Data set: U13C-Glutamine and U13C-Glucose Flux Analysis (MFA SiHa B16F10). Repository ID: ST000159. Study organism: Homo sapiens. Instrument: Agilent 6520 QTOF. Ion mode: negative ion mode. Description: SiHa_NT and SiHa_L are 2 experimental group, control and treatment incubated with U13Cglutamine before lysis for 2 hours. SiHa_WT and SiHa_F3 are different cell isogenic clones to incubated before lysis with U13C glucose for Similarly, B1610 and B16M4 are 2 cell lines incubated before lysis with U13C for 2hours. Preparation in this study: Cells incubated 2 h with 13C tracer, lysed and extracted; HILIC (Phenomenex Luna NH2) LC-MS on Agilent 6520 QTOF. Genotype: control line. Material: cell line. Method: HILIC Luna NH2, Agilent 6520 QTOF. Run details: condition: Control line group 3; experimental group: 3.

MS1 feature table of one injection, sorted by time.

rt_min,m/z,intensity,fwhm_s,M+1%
9.18,109.039,9.9e2,42,-
9.20,306.071,1.8e3,17,-
9.20,769.555,1.5e3,151,-
9.20,220.060,1.3e3,8,-
9.20,176.042,1.1e3,6,-
9.21,215.068,2.6e3,9,-
9.21,289.067,1.3e3,8,-
9.21,203.021,1.0e3,22,-
9.23,347.088,2.6e3,64,-
9.23,730.540,1.6e3,54,56
9.26,331.102,2.8e3,33,-
9.28,187.106,1.6e3,13,-
9.28,728.552,1.5e3,92,-
9.28,752.555,1.3e3,82,-
9.28,288.983,1.2e3,29,-
9.28,271.149,1.0e3,11,-
9.28,521.113,1.0e3,12,-
9.30,415.170,1.3e3,12,-
9.30,346.093,1.1e3,57,-
9.30,756.554,1.0e3,42,-
9.31,826.558,2.9e3,93,-
9.31,128.035,2.2e3,40,-
9.31,271.094,1.7e3,4,-
9.31,317.096,1.6e3,49,-
9.31,822.597,1.0e3,9,-
9.33,276.929,1.9e3,18,-
9.35,768.551,2.6e3,142,-
9.35,793.596,2.2e3,55,-
9.35,333.101,1.2e3,20,-
9.35,778.570,1.2e3,6,-
9.35,797.568,1.1e3,33,-
9.35,367.026,1.0e3,21,-
9.36,176.042,1.4e3,18,-
9.36,343.100,1.0e3,44,-
9.38,155.043,3.0e3,11,-
9.38,215.069,2.4e3,22,-
9.38,782.565,1.9e3,57,-
9.40,796.572,1.6e3,29,-
9.40,132.011,1.5e3,44,-
9.40,401.001,1.2e3,46,-
9.40,297.030,1.0e3,10,-
9.41,405.144,1.2e3,10,-
9.41,271.154,1.1e3,18,-
9.43,781.570,1.8e3,80,-
9.43,255.098,1.7e3,12,-
9.43,275.053,1.1e3,23,-
9.45,332.082,1.7e3,12,-
9.45,120.038,1.6e3,44,-
9.46,368.245,1.7e3,74,-
9.46,847.588,1.2e3,20,-
9.46,636.218,1.1e3,17,-
9.48,464.301,1.4e3,36,39
9.48,143.045,1.4e3,30,-
9.48,778.565,1.2e3,49,-
9.50,327.029,1.9e3,16,-
9.50,215.065,1.8e3,12,-
9.50,364.124,1.3e3,15,-
9.51,330.082,2.1e3,40,-
9.51,405.151,1.3e3,8,-
9.51,402.138,1.2e3,45,-
9.53,248.043,2.8e3,31,-
9.53,315.109,1.2e3,37,-
9.53,356.993,1.1e3,34,-
9.53,783.569,9.9e2,49,-
9.55,814.559,2.9e3,68,-
9.55,519.111,1.3e3,9,45
9.55,730.541,1.3e3,23,-
9.55,217.030,1.1e3,13,-
9.55,365.026,1.1e3,11,-
9.56,347.089,2.3e3,26,-
9.56,846.577,1.6e3,24,-
9.56,286.919,1.3e3,25,-
9.56,637.208,1.1e3,29,-
9.58,311.910,1.8e3,34,-
9.58,250.046,1.1e3,10,-
9.60,390.127,1.7e3,45,-
9.60,444.133,1.3e3,7,-
9.60,434.892,1.2e3,27,-
9.61,810.560,1.5e3,49,-
9.61,311.913,1.3e3,8,-
9.61,303.079,1.1e3,10,-
9.63,210.931,2.7e3,52,-
9.63,314.904,2.6e3,43,22
9.63,815.562,1.5e3,59,-
9.65,198.953,2.6e3,31,-
9.65,304.065,2.0e3,20,-
9.65,380.905,1.8e3,34,-
9.65,339.038,1.3e3,19,-
9.65,288.981,1.0e3,7,-
9.66,263.052,2.9e3,88,22
9.66,431.174,1.1e3,37,-
9.68,331.918,2.5e3,36,-
9.70,331.101,3.2e3,41,-
9.70,259.920,3.1e3,42,-
9.70,232.923,3.0e3,37,-
9.70,329.096,2.9e3,16,-
9.70,328.150,2.8e3,33,-
9.70,260.919,2.7e3,35,-
9.70,329.921,2.0e3,44,-
9.70,276.053,1.6e3,25,-
9.70,444.139,1.5e3,10,-
9.70,316.065,1.5e3,18,-
9.70,847.597,1.1e3,17,-
9.71,276.932,2.2e3,29,-
9.71,513.155,1.9e3,57,-
9.73,958.972,2.7e3,48,-
9.73,369.241,2.3e3,16,27
9.73,265.147,1.7e3,20,-
9.73,306.073,1.6e3,29,-
9.73,415.170,1.3e3,29,-
9.73,303.076,1.3e3,59,-
9.73,333.101,1.1e3,8,-
9.74,330.087,1.7e3,10,-
9.74,336.896,1.7e3,39,-
9.74,809.568,1.6e3,66,-
9.74,373.123,1.2e3,14,-
9.74,365.030,1.1e3,39,-
9.76,806.581,1.3e3,86,-
9.79,982.994,2.4e3,69,-
9.79,392.960,2.3e3,20,-
9.79,391.964,1.2e3,11,-
9.81,524.297,1.7e3,14,-
9.81,304.946,1.1e3,11,-
9.83,388.129,3.1e3,65,-
9.83,332.065,2.7e3,13,-
9.83,286.932,2.0e3,8,-
9.83,217.068,1.9e3,6,-
9.83,327.034,1.7e3,17,-
9.83,395.969,1.6e3,15,-
9.83,196.007,1.5e3,6,-
9.83,394.970,1.1e3,16,-
9.83,374.950,1.1e3,15,-
9.84,283.091,2.4e3,13,-
9.84,391.120,1.7e3,20,-
9.84,855.980,1.4e3,31,-
9.84,313.098,1.3e3,29,-
9.86,192.997,2.7e3,19,-
9.86,152.000,2.5e3,12,-
9.86,272.984,2.4e3,21,-
9.86,269.978,2.2e3,23,-
9.86,302.996,1.5e3,13,-
9.86,300.990,1.3e3,12,-
9.86,311.087,1.3e3,10,-
9.86,364.123,1.2e3,23,-
9.86,195.034,1.2e3,53,-
9.86,326.105,1.2e3,11,-
9.86,413.059,1.1e3,12,-
9.86,405.972,1.0e3,9,-
9.88,405.074,1.9e3,10,-
9.88,286.104,1.4e3,15,-
9.88,303.998,1.4e3,14,-
9.88,334.065,1.3e3,16,-
9.88,142.051,1.2e3,14,-
9.88,253.052,1.1e3,9,-
9.88,235.071,1.1e3,12,-
9.88,352.128,1.1e3,12,-
9.88,387.063,1.1e3,12,-
9.89,114.024,3.1e3,11,-
9.89,222.014,3.0e3,12,-
9.89,312.091,2.5e3,15,-
9.89,117.034,2.5e3,12,-
9.89,208.069,2.4e3,27,-
9.89,331.107,1.9e3,7,-
9.89,290.070,1.1e3,14,-
9.91,305.007,3.1e3,11,-
9.91,131.046,1.5e3,27,-
9.93,225.087,2.2e3,10,-
9.93,828.575,1.9e3,45,-
9.93,303.001,1.3e3,9,-
9.93,315.119,1.3e3,13,-
9.93,306.072,1.2e3,12,-
9.93,255.090,1.0e3,8,-
9.94,304.070,2.2e3,6,-
9.94,116.071,1.5e3,27,-
9.94,860.520,1.0e3,19,62
9.96,287.987,2.1e3,17,-
9.96,408.081,1.8e3,16,-
9.96,89.025,1.4e3,14,-
9.96,164.037,1.4e3,18,-
9.96,116.032,1.1e3,20,-
9.96,290.067,1.0e3,16,-
9.98,405.070,2.5e3,16,30
9.98,420.101,2.3e3,9,-
9.98,419.090,2.2e3,16,-
9.98,290.995,1.6e3,12,-
9.98,248.045,1.5e3,11,-
9.98,196.010,1.4e3,12,-
9.98,161.995,1.4e3,24,-
9.98,423.106,1.3e3,21,-
9.99,146.044,1.9e3,17,-
9.99,422.103,1.9e3,12,-
9.99,423.101,1.9e3,16,-
9.99,1010.026,1.7e3,18,29
10.01,319.132,1.9e3,10,-
10.01,129.019,1.7e3,10,-
10.01,522.277,1.3e3,9,-
10.01,199.072,1.2e3,17,-
10.01,334.056,1.1e3,6,-
10.03,289.056,1.2e3,7,-
10.04,164.039,1.9e3,32,-
10.04,345.095,1.6e3,11,-
10.04,805.573,1.2e3,29,-
10.06,304.064,2.5e3,45,-
10.06,276.060,1.9e3,18,-
10.08,226.088,3.2e3,20,-
10.08,330.920,1.4e3,24,-
10.08,558.365,1.3e3,7,37
10.08,303.073,1.1e3,16,-
10.08,140.012,1.0e3,9,-
10.09,332.064,1.9e3,7,-
10.09,536.296,1.5e3,16,-
10.09,549.176,1.3e3,9,45
10.09,453.181,1.1e3,13,-
10.11,451.182,1.1e3,10,-
10.13,227.201,1.5e3,65,-
10.14,88.041,3.2e3,17,-
10.14,445.198,2.3e3,13,-
10.14,272.002,1.6e3,9,-
10.14,324.077,1.6e3,23,-
10.14,829.576,1.2e3,34,-
10.14,248.042,1.2e3,5,-
10.14,399.057,1.1e3,21,-
10.16,465.172,1.8e3,34,-
10.16,388.127,1.1e3,10,-
10.19,171.137,1.2e3,73,-
10.21,237.091,1.0e3,26,-
10.23,401.056,1.1e3,12,-
10.24,140.013,1.6e3,23,-
10.24,137.035,1.4e3,37,-
10.24,832.608,1.4e3,42,-
10.24,818.593,1.3e3,44,60
10.26,329.090,1.3e3,22,-
10.26,392.291,1.1e3,22,-
10.28,177.040,1.2e3,15,-
10.28,248.045,1.0e3,19,-
10.29,272.008,1.6e3,17,-
10.29,347.088,1.2e3,8,-
10.29,265.147,1.2e3,15,-
10.31,157.122,1.9e3,60,-
10.31,217.080,1.7e3,7,-
10.31,275.105,1.3e3,33,-
10.31,288.133,1.3e3,9,-
10.31,120.038,1.2e3,32,-
10.31,309.109,1.0e3,13,-
10.33,211.073,1.5e3,50,-
10.34,144.064,1.5e3,21,-
10.34,152.996,1.0e3,22,-
10.39,177.044,1.4e3,14,-
10.39,391.108,1.0e3,22,-
10.43,192.070,1.2e3,17,-
10.43,173.052,1.0e3,10,-
10.44,208.934,2.9e3,28,-
10.44,331.107,1.5e3,27,-
10.44,134.047,1.2e3,31,-
10.44,195.042,1.1e3,23,-
10.44,340.105,1.1e3,12,-
10.46,116.035,1.1e3,28,-
10.48,325.027,2.0e3,12,27
10.48,236.053,1.4e3,10,-
10.48,347.092,1.4e3,10,-
10.48,253.022,1.0e3,13,-
10.49,155.948,1.2e3,25,-
10.51,286.911,1.9e3,13,-
10.53,136.936,3.1e3,51,-
10.53,74.026,1.7e3,21,-
10.53,98.952,1.1e3,25,-
10.54,339.035,1.0e3,12,-
10.58,177.039,1.8e3,11,-
10.58,233.046,1.5e3,6,-
10.59,254.904,1.6e3,9,-
10.61,280.132,1.2e3,16,-
10.61,138.942,1.2e3,22,-
10.63,156.952,2.1e3,18,-
10.63,880.022,1.3e3,61,-
10.63,352.861,1.1e3,22,-
10.63,122.968,1.1e3,12,-
10.64,176.928,1.4e3,43,-
10.64,155.946,1.3e3,32,-
10.66,174.955,2.1e3,44,-
10.66,152.938,1.4e3,35,-
10.66,314.923,1.1e3,14,-
10.66,230.918,1.1e3,34,-
10.68,289.063,1.8e3,83,-
10.69,258.047,1.7e3,44,-
10.69,228.931,1.3e3,18,-
10.69,354.858,1.0e3,21,-
10.71,274.054,1.3e3,8,-
10.71,314.926,1.2e3,6,-
10.73,254.908,1.4e3,8,-
10.73,249.031,1.3e3,9,-
10.73,258.927,1.0e3,33,-
10.74,257.046,2.3e3,22,-
10.74,292.890,1.6e3,46,-
10.74,294.900,1.6e3,11,-
10.74,122.966,1.1e3,7,-
10.76,272.117,1.4e3,11,-
10.76,310.918,1.2e3,7,-
10.76,330.993,1.0e3,10,-
10.81,380.926,1.2e3,20,-
10.81,339.044,1.2e3,25,-
10.81,340.050,1.2e3,27,-
10.83,221.052,2.0e3,17,-
10.83,304.939,1.4e3,50,-
10.83,156.948,1.1e3,5,-
10.83,966.989,1.1e3,7,-
10.84,336.960,1.9e3,70,-
10.84,187.073,1.3e3,12,-
10.86,358.891,2.6e3,12,-
10.86,187.071,1.3e3,16,-
10.86,275.104,1.2e3,14,-
10.86,302.949,1.1e3,40,-
10.86,446.957,1.0e3,10,-
10.88,186.039,1.0e3,20,-
10.89,418.912,1.8e3,27,-
10.89,628.880,1.5e3,7,-
10.89,418.958,1.4e3,15,-
10.89,569.248,1.1e3,7,-
10.91,386.942,1.4e3,24,-
10.91,500.908,1.3e3,5,-
10.93,143.105,1.2e3,13,-
10.94,224.021,1.5e3,11,-
10.94,359.944,1.1e3,19,-
10.96,274.127,2.4e3,20,-
10.98,139.043,1.8e3,26,-
10.98,320.976,1.3e3,34,-
10.98,582.877,9.9e2,18,-
10.98,446.965,9.9e2,7,-
10.99,468.941,1.4e3,20,-
10.99,706.839,1.3e3,16,-
10.99,660.846,1.2e3,5,-
11.01,788.831,1.0e3,8,-
11.03,546.905,1.3e3,18,-
11.03,484.993,1.1e3,14,-
11.03,766.814,1.1e3,32,-
11.04,384.953,1.2e3,21,-
11.06,386.937,1.4e3,25,-
11.06,441.944,1.2e3,23,-
11.06,247.984,1.1e3,61,-
11.06,451.161,1.1e3,30,-
11.06,652.871,1.0e3,7,-
11.08,599.236,1.8e3,13,-
11.08,808.842,1.3e3,71,54
11.08,630.935,1.1e3,10,-
11.08,443.129,1.1e3,21,-
11.09,544.923,2.2e3,10,-
11.09,118.970,1.6e3,72,-
11.11,590.997,1.7e3,8,-
11.11,610.944,1.3e3,17,-
11.11,510.023,1.2e3,9,-
11.11,798.909,1.2e3,8,-
11.13,648.906,1.2e3,11,-
11.13,790.905,1.1e3,9,-
11.13,505.993,1.0e3,13,-
11.14,708.890,1.6e3,14,-
11.14,500.908,1.3e3,10,-
11.16,402.993,1.7e3,24,-
11.16,734.875,1.6e3,14,-
11.16,630.943,1.3e3,7,-
11.16,568.889,1.2e3,24,-
11.16,291.102,1.1e3,10,-
11.16,533.982,1.0e3,12,-
11.18,652.881,1.4e3,32,-
11.18,330.992,1.3e3,19,-
11.18,523.945,1.3e3,12,-
11.18,682.842,1.1e3,26,-
11.18,202.051,1.1e3,7,-
11.19,418.965,1.2e3,9,-
11.19,726.855,1.1e3,21,-
11.19,634.929,1.1e3,8,-
11.19,314.954,1.0e3,22,-
11.21,604.937,3.1e3,22,32
11.21,599.230,2.4e3,15,-
11.21,494.998,1.5e3,33,-
11.21,768.897,1.5e3,6,-
11.21,528.959,1.2e3,30,-
11.21,856.955,1.2e3,9,-
11.21,764.847,1.2e3,14,-
11.21,816.867,1.1e3,13,-
11.21,384.950,1.0e3,8,-
11.21,441.942,1.0e3,7,-
11.23,706.853,1.4e3,12,-
11.23,275.108,1.3e3,13,-
11.23,642.931,1.0e3,9,-
11.24,690.983,1.3e3,13,-
11.24,407.160,1.2e3,20,-
11.24,471.037,1.2e3,21,-
11.24,788.843,1.2e3,19,-
11.24,143.107,1.1e3,64,-
11.24,892.823,1.1e3,16,-
11.26,392.289,1.3e3,24,-
11.26,648.904,1.3e3,15,-
11.26,850.875,9.9e2,13,-
11.28,686.929,2.3e3,24,-
11.28,768.911,1.6e3,19,-
11.28,798.923,1.3e3,16,-
11.28,576.997,1.1e3,21,-
11.28,794.904,1.1e3,7,-
11.28,493.303,1.0e3,8,-
11.29,216.098,3.2e3,18,-
11.29,599.233,2.6e3,38,-
